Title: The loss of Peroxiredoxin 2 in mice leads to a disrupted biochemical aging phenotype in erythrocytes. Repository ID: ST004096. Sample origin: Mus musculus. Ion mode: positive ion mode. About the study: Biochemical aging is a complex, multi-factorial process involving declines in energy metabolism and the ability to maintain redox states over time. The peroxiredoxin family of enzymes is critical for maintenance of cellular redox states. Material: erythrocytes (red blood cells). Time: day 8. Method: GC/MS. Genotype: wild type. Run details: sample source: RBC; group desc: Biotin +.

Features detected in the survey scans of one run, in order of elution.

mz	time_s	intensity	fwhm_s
190.6	836	8.9e4	2
129.1	836	6.7e4	1
146.2	836	6.6e4	1
133.1	836	1.5e5	5
149.1	836	6.5e4	1
239.0	836	6.1e4	2
206.1	837	1.6e5	3
267.1	837	9.8e4	10
72.3	837	1.2e5	5
95.1	837	6.4e4	2
59.1	837	6.9e4	3
145.4	837	6.1e4	2
133.5	838	6.3e4	1
96.8	838	7.2e4	2
204.4	838	6.1e4	1
77.3	838	7.5e4	1
191.9	838	6.6e4	2
401.2	839	8.4e4	2
130.9	839	8.1e4	5
132.8	840	1.1e5	3
148.4	840	7.6e4	2
191.1	840	1.4e5	10
430.2	840	6.5e4	2
355.1	841	1.2e5	2
343.1	841	7.2e4	2
325.1	842	8.0e4	2
177.0	842	7.7e4	4
132.3	842	6.0e4	2
72.5	842	2.8e5	2
163.2	842	6.1e4	1
193.1	843	1.2e5	7
220.7	843	6.7e4	3
253.2	843	6.4e4	2
133.1	843	1.7e5	8
265.2	843	6.7e4	7
145.3	843	6.6e4	2
340.6	844	1.1e5	1
57.1	844	6.7e4	2
343.1	844	7.3e4	1
93.0	844	6.9e4	3
